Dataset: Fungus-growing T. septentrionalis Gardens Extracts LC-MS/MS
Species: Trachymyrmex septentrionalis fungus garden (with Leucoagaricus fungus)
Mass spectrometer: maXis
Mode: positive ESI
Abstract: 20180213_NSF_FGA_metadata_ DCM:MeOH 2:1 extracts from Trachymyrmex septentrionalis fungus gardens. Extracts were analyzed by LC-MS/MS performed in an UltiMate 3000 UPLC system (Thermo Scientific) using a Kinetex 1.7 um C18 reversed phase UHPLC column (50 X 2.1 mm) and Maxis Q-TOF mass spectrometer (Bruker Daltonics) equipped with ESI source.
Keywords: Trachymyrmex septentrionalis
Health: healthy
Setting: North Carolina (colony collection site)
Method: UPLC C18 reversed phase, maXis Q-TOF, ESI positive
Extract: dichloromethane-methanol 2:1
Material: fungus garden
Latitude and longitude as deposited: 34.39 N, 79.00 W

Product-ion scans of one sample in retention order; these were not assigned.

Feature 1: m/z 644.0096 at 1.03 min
462.8094   62
517.9944   62
556.0292   76
562.0184   67
582.0179   85
599.9980   74
602.0257   410
602.0778   62
619.9910   109
621.1016   63
622.0262   201
631.0009   64
641.0081   77
644.0095   1000

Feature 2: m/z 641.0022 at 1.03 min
199.0592   234
242.1180   154
367.2020   177
373.1669   194
495.7547   171
518.0233   262
521.9934   151
540.0341   199
582.0364   177
585.7662   228
602.0330   738
603.0071   165
603.0398   177
641.0096   1000

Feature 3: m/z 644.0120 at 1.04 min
268.9770   73
290.9742   118
456.0037   75
488.7393   76
517.6675   69
518.0111   203
542.0100   81
546.9466   60
569.0751   58
582.0330   75
602.0342   310
640.9961   106
641.4984   68
644.0082   1000

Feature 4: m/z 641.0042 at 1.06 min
267.9860   98
377.8481   110
455.9911   92
518.0042   231
539.9870   136
562.0051   170
572.0416   168
601.9487   95
602.0209   1000
603.0225   250
618.9550   76
619.9388   97
631.0051   109
637.9672   85

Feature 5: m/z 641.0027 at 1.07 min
299.9809   129
339.0001   142
357.2226   85
458.7800   102
468.7959   99
536.2661   98
562.0355   83
584.0143   82
602.0238   1000
602.0811   124
602.1384   92
603.0153   89
620.9691   129
640.9977   174

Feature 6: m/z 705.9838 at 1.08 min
385.0952   131
520.0090   127
538.0075   142
540.9893   116
541.1593   131
602.0255   398
614.7917   133
622.0477   120
644.0034   942
645.0364   359
649.4968   181
659.9995   116
685.9670   245
705.9900   1000

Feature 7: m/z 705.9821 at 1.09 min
158.9942   102
331.9480   102
371.9516   139
537.9866   124
542.7822   81
582.0085   92
601.9200   92
602.0196   850
603.0253   87
622.0265   177
637.9640   75
644.0065   958
645.0090   118
705.9810   1000

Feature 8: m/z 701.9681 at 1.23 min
320.9862   126
392.9462   117
601.9861   89
602.0356   165
639.9603   53
644.0107   1000
644.9745   96
645.0649   67
646.0215   58
657.9791   113
685.9620   46
695.9609   58
697.9892   51

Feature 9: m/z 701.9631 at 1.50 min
339.8104   106
395.9653   154
457.9838   128
538.7722   150
595.6133   80
597.9569   118
602.0479   186
615.6612   99
639.9520   111
642.5021   56
643.7794   128
644.0127   1000
645.0079   212
646.0177   94

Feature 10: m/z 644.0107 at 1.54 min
247.9337   118
272.9291   101
274.9357   127
278.9927   84
393.9711   86
517.9969   99
539.9982   124
582.0094   323
583.0347   93
602.0222   989
619.9601   160
624.0118   87
641.0110   100
644.0106   1000

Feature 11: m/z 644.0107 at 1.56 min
182.9445   114
191.9491   116
290.9222   133
294.9219   130
371.9455   135
452.9506   131
480.7732   110
537.9924   116
540.0211   124
582.0076   147
602.0116   604
619.9471   110
619.9804   125
644.0071   1000

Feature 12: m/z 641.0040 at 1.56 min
355.9384   59
390.9514   98
455.9809   53
500.0136   115
582.0011   73
583.0238   90
597.1194   70
599.9422   53
601.7200   75
602.0173   1000
603.0129   70
604.0185   65
619.9565   65
641.0115   370

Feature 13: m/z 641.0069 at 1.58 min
311.0293   129
311.9014   81
442.9063   100
452.9469   78
456.9955   87
464.9502   87
514.6874   108
533.7452   75
540.0227   157
540.1577   114
581.9656   84
582.0200   138
602.0273   1000
603.0359   332

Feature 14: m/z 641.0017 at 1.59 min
246.0016   80
331.2060   48
334.8551   51
412.8113   60
413.2047   76
518.0088   44
520.0063   54
540.0084   43
582.0117   51
582.0393   61
600.7897   56
602.0256   1000
603.0175   194
638.9802   86

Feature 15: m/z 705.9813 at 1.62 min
341.1735   157
393.9923   160
453.1149   169
478.9843   143
533.8196   136
539.0137   110
542.7634   124
602.0225   1000
603.0316   140
644.0176   860
644.9929   167
678.9906   117
687.9845   121
705.9868   795

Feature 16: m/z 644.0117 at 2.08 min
142.0233   131
228.9678   122
245.9384   129
292.0052   122
320.9995   128
400.8820   129
455.9851   271
497.0437   125
517.9929   197
582.0265   180
602.0202   912
603.0430   120
639.9635   149
644.0133   1000

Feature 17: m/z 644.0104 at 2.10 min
393.9666   84
394.0222   64
455.9802   127
458.8257   66
503.9996   75
541.9994   69
553.9446   64
562.0256   84
595.9574   85
602.0193   1000
602.2671   71
618.9666   62
638.9878   106
644.0132   800

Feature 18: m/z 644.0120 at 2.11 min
190.9659   81
222.8941   64
269.9998   72
348.9545   61
437.9808   82
499.7763   61
518.0016   136
539.9978   67
582.0052   75
582.0249   85
602.0134   558
603.0267   138
639.9229   75
644.0111   1000

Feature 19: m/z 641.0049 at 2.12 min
269.0246   74
310.9789   91
455.9892   74
517.7625   93
518.0184   85
538.0770   82
539.9911   88
563.0302   80
582.0087   125
582.6932   87
602.0209   1000
602.1198   110
603.0181   150
641.0012   224

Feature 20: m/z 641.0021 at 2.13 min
289.9715   130
300.9773   141
309.9936   120
320.6634   94
320.9968   137
393.9708   123
432.7793   112
441.2990   117
540.0273   147
602.0198   1000
603.0264   296
617.9621   120
631.4978   177
641.0035   656

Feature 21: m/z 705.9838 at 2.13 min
419.9780   91
452.7467   182
467.7297   94
475.1780   184
499.9909   105
552.6741   132
582.0109   138
602.0154   475
604.7432   105
644.0117   1000
657.9886   94
677.9733   95
685.9780   149
705.9734   461

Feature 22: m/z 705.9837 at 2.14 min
277.9611   106
440.0836   157
481.2790   73
497.9142   92
508.8234   81
537.9455   66
557.7310   98
602.0242   554
603.0290   87
644.0151   1000
645.0087   128
679.9333   89
685.9718   101
705.9792   585

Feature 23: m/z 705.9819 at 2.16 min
329.1551   140
396.0449   159
453.1877   124
582.0110   117
582.0422   201
593.9777   131
601.5750   127
602.0236   382
602.0737   117
603.0317   183
622.0434   186
644.0174   1000
645.0137   152
705.9749   610

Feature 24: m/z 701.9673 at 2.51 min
176.9417   56
336.8842   79
452.7337   72
525.1936   87
542.8366   80
581.9153   58
602.0277   107
602.1257   63
617.8795   85
622.0322   78
644.0092   1000
645.9611   79
685.9857   64
696.0002   73

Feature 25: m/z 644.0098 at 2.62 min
270.9709   79
320.9902   74
371.9848   93
377.0384   79
430.0378   81
518.0016   130
539.9994   120
582.0211   118
602.0234   1000
603.0342   194
604.0204   92
639.9775   85
640.1063   90
644.0084   825

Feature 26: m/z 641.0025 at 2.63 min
168.0023   71
290.9768   50
320.9846   78
455.9766   64
457.9665   48
539.9376   53
560.7796   44
582.0269   58
583.0122   74
602.0242   1000
603.0244   230
617.9698   63
633.0073   60
640.9977   153

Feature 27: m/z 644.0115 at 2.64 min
186.0138   108
189.9601   102
228.9704   91
288.9367   87
331.9309   101
393.9702   161
434.9760   88
540.0094   94
542.0187   130
562.0269   107
582.0024   123
602.0191   1000
603.0330   226
644.0137   875

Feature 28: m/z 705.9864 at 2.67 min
373.9555   154
404.0352   126
457.9699   131
555.9607   176
575.9464   139
577.6907   133
581.9883   143
602.0255   798
614.2884   183
622.0280   217
644.0077   1000
645.0193   220
646.0154   133
705.9865   678

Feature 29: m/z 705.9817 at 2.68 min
380.9654   130
398.0384   140
403.8738   164
428.2110   118
447.7711   132
492.9465   140
540.0380   156
582.0395   152
602.0269   465
644.0072   1000
645.0212   200
665.9396   146
681.0077   128
705.9836   321

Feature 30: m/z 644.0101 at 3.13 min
125.9913   150
191.0133   112
248.9692   150
264.9637   161
332.2201   150
371.9774   193
455.9807   137
501.9764   128
540.0259   177
582.0232   180
602.0244   1000
603.0283   142
639.9578   351
644.0057   735

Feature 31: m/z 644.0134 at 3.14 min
279.9816   104
309.9231   77
318.9525   76
373.9691   114
439.9933   80
550.2079   94
582.0040   285
582.0565   100
597.9639   76
601.9269   76
602.0179   1000
619.9509   205
637.9659   98
644.0069   720

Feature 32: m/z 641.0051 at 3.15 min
329.9494   58
382.0821   65
457.9765   89
478.0075   56
478.8683   77
495.1115   71
518.0157   70
540.0089   60
601.9604   91
602.0237   1000
603.0270   156
631.5363   60
638.0149   51
641.0003   117

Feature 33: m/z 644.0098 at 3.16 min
288.9369   78
325.2379   80
393.9686   78
518.0042   149
537.9938   83
540.0099   120
583.0188   80
602.0282   1000
602.9646   75
603.0241   86
617.9706   87
619.9681   82
637.9901   80
644.0108   715

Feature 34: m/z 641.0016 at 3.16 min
300.9818   67
301.9854   63
398.9734   48
456.9930   50
477.9965   63
518.0201   60
520.0016   70
581.9685   55
582.0189   128
601.9736   69
602.0236   1000
603.0311   243
604.0201   73
622.0261   109

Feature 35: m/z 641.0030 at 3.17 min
270.9541   49
455.9831   55
477.9944   46
501.0573   57
517.9902   44
540.0147   62
542.0078   62
582.0092   53
583.0236   59
602.0201   1000
603.0298   153
641.0034   82

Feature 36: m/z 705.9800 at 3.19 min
254.9277   137
453.0581   166
459.1530   145
501.8853   131
551.0413   143
599.0270   148
601.9659   200
602.0315   220
622.0354   195
644.0146   1000
659.9709   152
685.9826   224
686.9803   141
705.9865   776

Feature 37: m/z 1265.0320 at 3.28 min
214.9043   110
430.8042   53
438.7149   102
563.9140   61
622.0202   98
639.0130   109
643.9499   64
644.0103   1000
644.3752   60
645.0187   213
647.1218   60
648.2427   62
832.6573   66
1082.6287   54

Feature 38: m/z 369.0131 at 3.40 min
129.9857   837
160.9287   1000
207.9452   675
227.1148   547
243.1331   684
279.9805   906
310.9884   966
320.9841   709
322.3159   684
328.9898   573
329.9494   872
331.0001   649
366.3770   607
367.1386   966

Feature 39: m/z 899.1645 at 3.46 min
218.1152   544
219.1216   132
234.0740   147
250.9291   132
262.8733   149
277.1487   139
278.1019   113
278.1329   1000
279.1447   135
357.0708   135
417.8644   108
622.0247   171
764.7671   112
796.9465   108

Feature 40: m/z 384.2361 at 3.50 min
156.1333   227
158.1946   45
178.1202   261
183.1500   425
194.9955   60
204.1168   91
205.1282   1000
233.0833   65
256.8152   52
261.0237   91
280.8602   54
341.1887   91
344.9319   81
345.0864   62

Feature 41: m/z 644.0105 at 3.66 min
103.0048   88
138.9850   88
235.0990   96
332.1434   96
339.2156   139
455.9843   176
478.0011   89
507.0007   102
562.0044   206
602.0240   649
603.0187   146
619.9604   161
637.9697   126
644.0078   1000

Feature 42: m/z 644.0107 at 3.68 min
111.9455   95
113.9795   157
177.1289   98
290.9264   105
406.7747   146
541.9978   97
562.0231   105
577.9598   108
582.0065   163
601.9516   97
602.0233   1000
619.9655   101
639.9767   189
644.0121   944

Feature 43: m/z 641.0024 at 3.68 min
207.9595   75
249.9496   84
299.9954   94
335.2119   101
371.9619   79
465.0602   83
478.9377   81
519.9911   87
522.0191   88
539.9952   146
601.9384   82
602.0271   1000
603.0336   94
630.9990   113

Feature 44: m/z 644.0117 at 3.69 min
189.0299   211
214.9844   110
290.9211   117
455.9862   316
521.9310   131
538.0687   187
561.9991   178
582.0308   299
582.9938   117
602.0268   1000
602.1141   128
603.0226   278
631.0067   114
644.0083   634

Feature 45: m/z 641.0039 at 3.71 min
373.9702   80
397.9683   83
453.2292   77
513.2026   82
517.9977   92
562.0201   70
572.1613   69
582.0135   147
583.0259   88
602.0200   1000
603.0479   128
622.0402   85
623.0320   80
641.0055   273

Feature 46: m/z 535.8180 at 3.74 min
111.0759   878
133.0819   713
144.0754   1000
177.1095   914
188.0917   604
281.0019   598
307.1639   421
309.1835   561
392.0854   524
415.1314   378
418.7745   433
425.0014   567
447.9259   610
534.0322   469

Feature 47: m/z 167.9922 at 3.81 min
98.0597   88
107.9988   56
109.0116   83
110.0165   122
124.0179   126
126.0246   50
135.0114   473
135.8300   30
136.0038   48
136.0217   97
137.0195   52
162.0105   40
167.9918   1000

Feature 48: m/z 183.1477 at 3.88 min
107.9473   42
122.0039   103
123.0075   106
129.8386   70
130.0347   85
132.9969   52
136.9612   81
138.9605   48
143.0899   40
165.9768   1000
166.9702   47
166.9835   85
167.9761   64

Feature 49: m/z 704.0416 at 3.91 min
108.1051   124
212.9644   131
247.0392   94
303.2026   103
432.0857   134
474.7352   156
524.0083   90
530.7284   91
601.9344   100
602.0260   103
610.8970   130
644.0114   1000
679.7185   94
679.9744   100

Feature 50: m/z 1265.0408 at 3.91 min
474.7806   78
572.7229   107
580.3140   86
582.4940   86
582.6874   75
602.1841   88
640.8347   71
643.9516   102
644.0085   1000
644.7265   100
644.9496   83
975.9307   76
992.4363   73
1146.7047   75

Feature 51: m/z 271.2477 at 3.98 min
98.1044   57
114.0995   211
123.1146   412
123.1430   48
158.1523   41
211.2153   133
212.1990   1000
213.1996   264
254.2212   277
255.2230   76
271.2456   292

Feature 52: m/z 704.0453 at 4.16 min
170.9555   147
292.1130   192
433.1412   137
525.8365   165
540.0000   169
582.0447   153
602.0133   314
603.0311   180
637.9552   192
644.0009   1000
645.0347   384
645.9805   135
653.6921   153
685.9656   163

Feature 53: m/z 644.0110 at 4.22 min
99.9829   128
133.0818   76
140.0655   81
145.0830   88
270.9675   126
477.9857   103
520.0182   148
540.0128   119
602.0211   1000
603.0315   82
604.0385   81
639.9810   116
641.9969   73
644.0097   750

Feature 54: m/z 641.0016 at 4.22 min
133.0849   170
177.1092   153
306.1479   95
392.9933   86
425.9571   79
499.9941   98
509.8200   78
535.0090   93
556.8694   87
562.0341   128
582.0150   247
602.0237   1000
603.0443   155
640.9978   267

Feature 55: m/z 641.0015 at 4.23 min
133.0811   98
168.8538   73
321.9722   69
397.0968   78
518.0122   71
538.0084   85
550.6608   103
598.9500   77
602.0210   1000
603.0207   104
620.0146   70
623.0217   88
635.3896   77
640.9937   201

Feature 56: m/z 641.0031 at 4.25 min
216.0741   131
222.1208   99
310.9345   89
313.1304   115
375.0191   94
393.0684   163
440.8885   93
455.9923   101
476.9680   94
582.0084   151
602.0239   1000
602.0992   115
603.0275   102
640.9936   289

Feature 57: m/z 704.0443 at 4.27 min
152.8888   207
159.0972   158
165.0040   151
175.0870   142
177.1091   215
257.1028   158
358.2307   186
582.0302   195
597.2675   152
602.0181   261
603.0308   170
644.0081   1000
645.0244   181
663.4101   179

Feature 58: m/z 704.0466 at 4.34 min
177.1147   94
177.1392   138
288.7589   95
297.0320   110
327.1298   124
462.8218   95
495.1022   110
518.9698   101
602.0095   135
622.0444   91
644.0060   1000
645.0142   150
657.3234   98
677.9236   105

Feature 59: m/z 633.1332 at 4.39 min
102.0696   248
117.0894   165
131.0678   144
133.0850   1000
137.0567   158
146.0903   181
166.0856   228
168.1094   232
170.0262   164
177.1115   185
221.1288   249
460.2875   183
523.4728   171
616.5452   162

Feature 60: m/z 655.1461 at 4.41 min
102.0652   420
124.0790   251
131.0653   215
133.0852   1000
146.0934   220
155.0963   516
161.1181   199
177.1102   471
178.1113   312
199.1229   238
210.1211   179
221.1345   211
232.1305   323
371.2144   188
